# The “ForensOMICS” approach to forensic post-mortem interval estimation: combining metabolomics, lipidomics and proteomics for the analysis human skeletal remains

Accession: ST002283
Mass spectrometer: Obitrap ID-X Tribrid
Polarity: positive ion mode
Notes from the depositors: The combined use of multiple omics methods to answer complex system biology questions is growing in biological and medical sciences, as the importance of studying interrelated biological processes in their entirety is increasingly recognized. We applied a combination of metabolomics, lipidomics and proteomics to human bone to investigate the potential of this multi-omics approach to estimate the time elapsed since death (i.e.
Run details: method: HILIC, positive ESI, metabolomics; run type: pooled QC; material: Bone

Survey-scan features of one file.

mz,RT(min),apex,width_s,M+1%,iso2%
583.075,6.34,6.6e4,6,-,-
452.395,6.34,6.5e4,3,-,-
243.145,6.34,6.4e4,5,-,-
964.713,6.34,6.4e4,6,-,-
489.314,6.34,6.4e4,26,-,-
902.627,6.34,6.3e4,6,-,-
372.260,6.34,6.2e4,6,-,-
416.285,6.34,6.2e4,7,-,-
460.312,6.34,6.1e4,4,-,-
923.636,6.34,6.0e4,5,-,-
624.956,6.34,5.9e4,3,-,-
310.241,6.34,5.8e4,3,-,-
379.249,6.34,5.7e4,8,-,-
493.229,6.34,5.5e4,2,-,-
480.426,6.34,5.4e4,7,-,-
155.081,6.38,2.6e5,7,-,-
814.074,6.38,1.8e5,6,-,-
552.351,6.38,1.8e5,23,-,-
549.266,6.38,1.4e5,5,30,-
478.975,6.38,1.3e5,31,-,-
621.894,6.38,1.2e5,27,-,-
732.461,6.38,8.5e4,2,-,-
433.284,6.38,8.0e4,10,-,-
129.102,6.38,7.3e4,7,-,-
328.233,6.38,7.1e4,2,-,-
754.474,6.38,6.9e4,7,-,-
832.634,6.38,6.7e4,5,-,-
644.408,6.38,6.6e4,6,-,-
800.559,6.38,6.1e4,10,-,-
524.373,6.38,5.7e4,6,-,-
412.219,6.39,8.2e4,6,-,-
137.071,6.39,5.5e4,7,-,-
582.036,6.42,1.5e5,18,-,-
173.459,6.42,1.2e5,7,-,-
168.113,6.42,6.9e4,6,-,-
538.010,6.43,1.8e5,22,-,-
203.015,6.44,6.7e4,6,-,-
309.238,6.46,2.8e5,31,-,-
328.161,6.46,8.3e4,8,-,-
712.329,6.46,8.0e4,5,40,-
199.119,6.46,8.0e4,5,-,-
350.143,6.46,7.8e4,8,-,-
354.177,6.46,5.3e4,7,-,-
311.135,6.47,6.2e4,7,-,-
523.669,6.47,6.1e4,21,-,-
555.855,6.51,6.2e4,22,-,-
537.676,6.52,1.7e5,26,-,-
581.702,6.52,1.5e5,31,15,-
553.020,6.52,7.2e4,15,-,-
582.371,6.52,6.8e4,6,-,-
515.211,6.54,2.1e5,7,26,-
552.686,6.54,1.6e5,23,-,-
134.071,6.54,8.9e4,6,-,-
537.193,6.54,7.6e4,6,-,-
775.484,6.56,1.6e5,9,-,-
596.377,6.56,1.4e5,22,-,-
625.728,6.56,9.7e4,16,22,-
567.695,6.56,6.6e4,9,-,-
907.562,6.56,6.4e4,6,42,-
508.994,6.56,6.4e4,34,52,-
885.549,6.56,6.2e4,6,-,-
169.108,6.56,5.3e4,4,-,-
152.093,6.57,6.0e4,3,-,-
464.634,6.57,5.6e4,25,-,-
229.154,6.58,3.0e5,6,12,-
131.162,6.58,9.9e4,25,-,-
611.721,6.58,5.5e4,19,-,-
489.806,6.62,4.3e5,2,-,-
492.816,6.62,4.2e5,2,-,-
453.785,6.62,4.0e5,2,-,-
126.055,6.62,3.9e5,5,-,-
512.822,6.62,3.7e5,2,17,-
469.800,6.62,2.1e5,2,-,-
470.811,6.62,2.1e5,2,-,-
410.788,6.62,1.7e5,2,-,-
428.798,6.62,1.3e5,2,-,-
173.461,6.62,1.1e5,9,-,-
156.076,6.62,9.2e4,6,-,-
427.814,6.62,8.3e4,3,-,-
487.810,6.62,6.7e4,3,-,-
467.803,6.62,6.4e4,2,-,-
386.204,6.62,6.1e4,6,-,-
173.457,6.65,7.5e4,8,-,-
199.071,6.67,3.9e5,6,9,-
611.387,6.67,1.0e5,7,-,-
134.117,6.67,9.3e4,5,-,-
198.087,6.67,8.1e4,6,-,-
189.123,6.67,7.7e4,5,-,-
114.055,6.67,7.2e4,7,-,-
128.082,6.67,6.7e4,5,-,-
254.053,6.67,5.9e4,5,-,-
314.182,6.68,1.5e5,5,13,-
261.155,6.68,1.4e5,6,-,-
171.076,6.68,8.7e4,6,-,-
142.050,6.68,6.4e4,6,-,-
428.214,6.74,7.2e4,8,25,-
127.098,6.75,6.4e4,6,-,-
120.102,6.75,1.1e5,10,-,-
118.097,6.75,8.1e4,5,-,-
173.128,6.75,7.6e4,6,-,-
114.066,6.76,1.8e5,3,-,-
245.160,6.77,9.9e4,5,-,-
114.066,6.80,3.7e5,5,-,-
160.108,6.80,2.8e5,5,7,-
571.248,6.80,1.0e5,4,27,-
144.102,6.80,7.9e4,6,-,-
398.203,6.80,6.1e4,7,-,-
734.311,6.80,5.8e4,3,-,-
179.118,6.80,5.5e4,10,-,-
172.119,6.83,2.4e5,6,-,-
151.086,6.83,1.7e5,6,-,-
515.211,6.84,3.3e5,6,30,-
537.193,6.84,7.7e4,6,-,-
269.113,6.84,6.5e4,5,-,-
546.140,6.84,6.3e4,6,38,-
513.270,6.85,6.0e4,5,-,-
667.478,6.87,3.7e5,4,-,-
190.143,6.87,3.6e5,4,14,-
791.559,6.87,3.3e5,4,-,-
814.073,6.87,2.6e5,2,-,-
601.941,6.87,2.5e5,2,-,-
709.445,6.87,2.5e5,3,78,-
687.933,6.87,2.1e5,2,-,-
665.920,6.87,2.0e5,2,-,-
173.460,6.87,2.0e5,2,-,-
777.543,6.87,2.0e5,2,36,-
775.483,6.87,1.9e5,3,72,-
214.155,6.87,1.9e5,5,19,-
538.287,6.87,1.9e5,5,26,-
753.470,6.87,1.8e5,3,76,-
819.510,6.87,1.7e5,2,77,-
770.549,6.87,1.7e5,3,-,-
797.496,6.87,1.7e5,2,67,-
275.160,6.87,1.5e5,3,-,-
690.494,6.87,1.4e5,3,-,-
857.597,6.87,1.3e5,3,56,-
948.717,6.87,1.3e5,3,-,-
479.309,6.87,1.3e5,2,-,-
578.078,6.87,1.2e5,2,63,-
638.972,6.87,1.2e5,3,-,-
592.419,6.87,1.2e5,2,-,-
563.402,6.87,1.1e5,5,-,-
511.327,6.87,1.1e5,2,-,-
879.610,6.87,1.1e5,3,45,-
477.310,6.87,1.0e5,3,-,-
800.058,6.87,1.0e5,2,76,-
482.405,6.87,9.9e4,3,-,-
992.744,6.87,9.8e4,7,66,-
521.335,6.87,9.4e4,3,-,-
728.587,6.87,9.2e4,2,54,-
567.695,6.87,9.0e4,3,-,-
644.409,6.87,8.9e4,4,-,-
721.506,6.87,8.9e4,2,-,-
624.455,6.87,8.7e4,2,-,-
836.588,6.87,8.7e4,4,-,-
832.634,6.87,8.6e4,3,-,-
412.219,6.87,8.4e4,5,-,-
607.094,6.87,8.3e4,3,-,-
843.581,6.87,8.1e4,5,-,-
821.569,6.87,7.6e4,4,-,-
684.561,6.87,7.6e4,5,-,-
568.735,6.87,7.3e4,3,-,-
861.669,6.87,7.3e4,2,-,-
673.496,6.87,7.2e4,5,-,-
553.724,6.87,7.1e4,4,-,-
469.361,6.87,7.1e4,2,-,-
863.535,6.87,7.1e4,5,104,-
416.286,6.87,7.0e4,4,-,-
705.012,6.87,6.9e4,3,-,-
172.133,6.87,6.9e4,4,-,-
539.384,6.87,6.9e4,3,50,-
651.483,6.87,6.8e4,5,-,-
749.037,6.87,6.7e4,5,-,-
732.461,6.87,6.7e4,5,-,-
349.183,6.87,6.6e4,5,-,-
920.687,6.87,6.4e4,6,-,-
506.392,6.87,6.2e4,2,-,-
656.529,6.87,6.2e4,2,-,-
139.123,6.87,5.7e4,8,-,-
555.855,6.87,5.5e4,5,-,-
907.563,6.87,5.4e4,5,-,-
474.291,6.87,5.2e4,3,-,-
773.616,6.87,5.2e4,2,-,-
636.780,6.87,5.1e4,7,105,-
629.470,6.87,5.1e4,5,-,-
127.072,6.91,1.5e5,6,-,-
213.134,6.93,1.0e5,6,-,-
132.102,6.93,5.9e4,6,-,-
523.001,6.95,1.0e5,8,-,-
157.108,6.95,9.9e4,6,-,-
814.575,6.95,6.4e4,13,-,-
288.166,6.97,1.7e5,4,-,-
203.102,6.97,9.6e4,5,-,-
112.050,6.98,4.1e5,5,7,-
592.753,6.98,5.4e4,9,-,-
124.087,6.99,1.3e5,8,-,-
682.998,6.99,6.8e4,6,-,-
262.164,7.00,8.9e4,5,-,-
483.256,7.00,5.0e4,5,-,-
328.233,7.01,9.2e4,7,-,-
372.259,7.01,7.7e4,8,-,-
284.206,7.01,5.6e4,9,-,-
525.266,7.01,5.1e4,9,-,-
197.139,7.02,3.4e5,6,7,-
145.097,7.02,2.4e5,18,9,-
132.113,7.02,1.6e5,5,-,-
146.117,7.02,1.1e5,6,-,-
178.143,7.03,2.4e5,5,8,-
155.081,7.03,5.1e4,8,-,-
330.165,7.06,3.1e5,7,17,-
182.985,7.08,7.3e4,6,-,-
144.077,7.08,6.8e4,6,-,-
312.155,7.09,6.5e4,6,-,-
141.958,7.10,1.3e5,15,-,-
492.816,7.11,2.6e5,10,17,-
453.785,7.11,2.3e5,5,23,-
521.772,7.11,2.0e5,37,14,-
512.822,7.11,1.9e5,15,25,-
581.702,7.11,1.4e5,2,-,-
548.392,7.11,1.4e5,4,-,-
410.788,7.11,1.2e5,3,-,-
115.086,7.11,9.4e4,5,-,-
587.738,7.11,9.1e4,2,-,-
427.814,7.11,9.0e4,3,-,-
728.587,7.11,8.8e4,3,-,-
607.429,7.11,8.4e4,3,-,-
879.612,7.11,8.2e4,3,-,-
602.442,7.11,8.0e4,3,-,-
534.052,7.11,7.8e4,3,-,-
483.376,7.11,6.6e4,5,-,-
708.510,7.11,6.3e4,3,-,-
820.509,7.11,6.1e4,3,-,-
651.456,7.11,5.8e4,5,-,-
549.062,7.11,5.6e4,2,-,-
468.815,7.11,5.6e4,2,-,-
778.546,7.11,5.6e4,3,-,-
524.708,7.11,5.5e4,3,-,-
622.395,7.11,5.5e4,5,-,-
186.956,7.11,5.5e4,5,-,-
964.711,7.11,5.4e4,4,-,-
451.790,7.11,5.2e4,3,-,-
173.458,7.12,6.2e4,4,-,-
138.055,7.13,5.9e4,4,-,-
190.050,7.14,8.0e4,6,-,-
217.154,7.14,7.1e4,5,-,-
226.155,7.14,6.6e4,4,-,-
127.086,7.15,9.6e4,6,-,-
173.458,7.20,1.4e5,5,-,-
369.177,7.20,7.6e4,7,-,-
173.139,7.22,1.5e5,5,-,-
141.958,7.22,1.4e5,2,-,-
425.214,7.23,6.7e4,5,-,-
410.788,7.27,9.4e4,4,-,-
588.722,7.27,5.2e4,5,-,-
713.313,7.28,3.1e5,5,46,-
137.046,7.29,8.1e4,7,-,-
270.108,7.29,8.0e4,8,-,-
181.025,7.29,5.9e4,5,-,-
330.165,7.31,8.3e4,6,-,-
150.077,7.32,5.8e4,5,-,-
572.232,7.35,1.2e5,4,32,-
603.161,7.35,8.0e4,3,-,-
582.036,7.35,6.9e4,5,-,-
483.376,7.35,5.7e4,4,-,-
686.429,7.35,5.3e4,5,-,-
141.077,7.38,2.3e5,4,-,-
441.209,7.38,5.2e4,3,-,-
313.150,7.38,5.2e4,10,-,-
489.806,7.39,1.9e5,48,-,-
173.103,7.39,7.0e4,13,-,-
173.460,7.40,7.3e4,8,-,-
329.149,7.41,2.9e5,5,28,-
115.086,7.41,1.2e5,5,-,-
154.097,7.43,4.3e5,5,10,-
129.102,7.43,3.1e5,5,9,-
469.800,7.43,1.1e5,25,-,-
476.214,7.43,5.9e4,5,-,-
675.981,7.43,5.9e4,2,-,-
306.892,7.45,1.6e5,5,-,-
687.639,7.45,1.1e5,3,-,-
587.738,7.45,1.1e5,9,-,-
280.867,7.45,7.6e4,9,-,-
161.969,7.45,6.4e4,42,-,-
568.716,7.45,5.5e4,9,-,-
570.712,7.46,2.3e5,16,20,-
470.811,7.46,1.9e5,23,-,-
638.699,7.46,1.0e5,11,-,-
301.888,7.46,9.9e4,6,-,-
427.814,7.46,9.0e4,16,-,-
488.822,7.46,6.8e4,17,-,-
428.798,7.46,5.8e4,14,-,-
299.889,7.46,5.3e4,2,-,-
387.260,7.47,5.2e4,5,-,-
143.118,7.50,6.9e4,6,-,-
582.292,7.50,5.9e4,5,43,-
270.192,7.51,6.2e4,5,-,-
200.139,7.53,1.4e5,5,-,-
215.139,7.54,3.2e5,6,14,-
638.470,7.55,1.3e5,8,-,-
777.543,7.55,9.3e4,8,-,-
173.460,7.55,9.2e4,2,-,-
814.575,7.55,8.4e4,5,-,-
792.561,7.55,8.4e4,5,-,-
721.505,7.55,7.8e4,2,-,-
772.612,7.55,7.7e4,5,-,-
775.985,7.55,7.0e4,5,-,-
458.228,7.55,6.5e4,5,-,-
455.225,7.55,5.5e4,4,-,-
836.588,7.55,5.4e4,9,-,-
749.037,7.55,5.4e4,8,-,-
920.687,7.55,5.4e4,4,-,-
756.533,7.55,5.3e4,6,-,-
770.047,7.58,2.4e5,5,23,-
689.992,7.58,1.5e5,6,-,-
274.150,7.58,1.2e5,5,-,-
687.431,7.58,1.1e5,5,-,-
548.392,7.58,1.0e5,4,-,-
857.597,7.58,9.9e4,4,83,-
904.691,7.58,9.9e4,5,-,-
778.045,7.58,9.7e4,8,-,-
646.467,7.58,9.6e4,2,-,-
326.378,7.58,9.4e4,5,24,-
775.483,7.58,9.2e4,7,-,-
416.285,7.58,9.1e4,7,-,-
879.610,7.58,9.0e4,2,-,-
563.402,7.58,8.7e4,5,-,-
731.959,7.58,8.7e4,5,50,-
594.444,7.58,8.2e4,5,48,-
578.078,7.58,7.9e4,2,-,-
581.702,7.58,7.7e4,9,-,-
734.520,7.58,7.1e4,2,-,-
740.463,7.58,7.1e4,5,-,-
728.587,7.58,7.0e4,4,-,-
491.374,7.58,7.0e4,13,69,-
504.337,7.58,7.0e4,5,-,-
710.446,7.58,6.4e4,4,-,-
695.509,7.58,6.2e4,6,115,-
876.660,7.58,6.2e4,2,-,-
842.024,7.58,5.7e4,3,-,-
684.561,7.58,5.7e4,6,-,-
533.717,7.58,5.6e4,10,116,-
673.496,7.58,5.6e4,4,59,-
717.521,7.58,5.5e4,5,-,-
354.177,7.58,5.5e4,3,-,-
735.295,7.59,9.9e4,4,36,-
758.370,7.59,5.5e4,4,70,-
285.192,7.59,5.3e4,5,-,-
173.460,7.61,8.4e4,2,-,-
157.108,7.61,7.2e4,5,-,-
164.128,7.62,2.6e5,5,-,-
363.214,7.62,6.2e4,5,-,-
509.334,7.63,6.5e4,4,33,-
174.038,7.64,5.2e4,4,-,-
115.086,7.66,2.6e5,5,-,-
145.133,7.66,1.0e5,5,-,-
248.149,7.66,6.2e4,6,-,-
155.093,7.67,5.4e4,4,-,-
284.171,7.69,8.7e4,4,-,-
185.128,7.71,3.8e5,5,-,-
429.245,7.71,2.1e5,4,18,-
335.132,7.71,2.0e5,5,15,-
256.176,7.71,1.9e5,3,11,-
296.124,7.71,7.1e4,4,-,-
129.102,7.71,5.9e4,5,-,-
371.204,7.72,3.9e5,3,17,-
406.170,7.72,3.2e5,3,14,-
358.208,7.72,2.8e5,5,16,-
552.256,7.72,1.8e5,5,11,-
367.161,7.72,1.7e5,3,13,-
537.676,7.72,1.2e5,2,-,-
665.920,7.72,1.2e5,2,-,-
328.233,7.72,1.0e5,4,-,-
442.241,7.72,9.8e4,3,-,-
523.001,7.72,9.0e4,6,-,-
508.659,7.72,8.1e4,2,-,-
160.133,7.72,8.0e4,5,-,-
592.418,7.72,7.9e4,3,-,-
800.057,7.72,7.6e4,2,-,-
734.521,7.72,7.0e4,2,-,-
526.431,7.72,6.2e4,2,-,-
563.737,7.72,5.7e4,3,-,-
842.024,7.72,5.6e4,3,-,-
695.509,7.72,5.5e4,4,-,-
315.213,7.72,5.5e4,6,-,-
573.235,7.73,5.6e4,5,-,-
603.161,7.75,9.4e4,5,37,-
572.232,7.76,2.4e5,5,-,-
210.123,7.77,2.2e5,3,13,-
595.308,7.77,1.9e5,4,37,-
579.425,7.77,1.9e5,4,50,-
667.980,7.77,1.7e5,3,-,-
733.517,7.77,1.4e5,4,104,-
689.992,7.77,1.4e5,4,-,-
173.462,7.77,1.3e5,6,-,-
535.400,7.77,1.3e5,3,28,-
608.384,7.77,1.2e5,3,-,-
652.411,7.77,1.2e5,2,-,-
748.535,7.77,1.2e5,3,-,-
814.073,7.77,1.1e5,4,53,-
513.386,7.77,1.0e5,3,-,-
